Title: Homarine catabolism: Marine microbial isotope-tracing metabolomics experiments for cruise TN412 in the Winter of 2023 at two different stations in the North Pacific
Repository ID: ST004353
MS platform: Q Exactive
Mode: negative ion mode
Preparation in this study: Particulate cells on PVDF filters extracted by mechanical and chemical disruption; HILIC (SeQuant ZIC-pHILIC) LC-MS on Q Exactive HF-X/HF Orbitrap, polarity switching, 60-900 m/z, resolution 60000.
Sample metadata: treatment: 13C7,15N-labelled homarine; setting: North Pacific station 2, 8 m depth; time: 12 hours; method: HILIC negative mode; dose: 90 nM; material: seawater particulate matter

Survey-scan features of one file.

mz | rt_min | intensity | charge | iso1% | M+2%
241.084 | 20.01 | 3.8e4 | - | - | -
109.003 | 20.01 | 3.8e4 | - | - | -
119.043 | 20.01 | 3.7e4 | - | - | -
214.081 | 20.03 | 1.3e5 | - | - | -
207.953 | 20.03 | 5.8e4 | - | - | -
111.936 | 20.03 | 5.3e4 | - | - | -
211.073 | 20.03 | 5.0e4 | - | - | -
207.088 | 20.03 | 4.8e4 | - | - | -
85.003 | 20.03 | 4.6e4 | - | - | -
126.019 | 20.03 | 4.0e4 | - | - | -
173.977 | 20.03 | 4.0e4 | - | - | -
134.981 | 20.04 | 1.2e5 | - | - | -
61.001 | 20.06 | 3.1e5 | - | - | -
176.046 | 20.06 | 8.6e4 | - | - | -
190.062 | 20.06 | 6.8e4 | - | - | -
229.084 | 20.06 | 5.4e4 | - | - | -
155.045 | 20.06 | 5.1e4 | - | - | -
218.068 | 20.06 | 4.6e4 | - | - | -
94.040 | 20.07 | 7.0e4 | - | - | -
167.057 | 20.07 | 4.6e4 | - | - | -
168.077 | 20.09 | 5.1e4 | - | - | -
121.059 | 20.09 | 4.5e4 | - | - | -
249.970 | 20.09 | 4.3e4 | - | - | -
215.068 | 20.09 | 4.0e4 | - | - | -
137.054 | 20.12 | 5.5e4 | - | - | -
220.084 | 20.14 | 5.0e4 | - | - | -
92.026 | 20.14 | 3.9e4 | - | - | -
61.017 | 20.15 | 2.8e5 | - | - | -
61.017 | 20.17 | 3.8e5 | - | - | -
137.940 | 20.17 | 1.2e5 | - | - | -
101.023 | 20.18 | 6.7e4 | - | - | -
211.912 | 20.18 | 5.7e4 | - | - | -
61.001 | 20.20 | 3.7e5 | - | - | -
66.017 | 20.20 | 4.3e4 | - | - | -
71.013 | 20.21 | 4.6e4 | - | - | -
61.027 | 20.25 | 6.7e4 | - | - | -
245.914 | 20.26 | 4.0e4 | - | - | -
253.903 | 20.28 | 5.8e4 | - | - | -
314.881 | 20.28 | 5.1e4 | - | - | -
295.888 | 20.28 | 3.8e4 | - | - | -
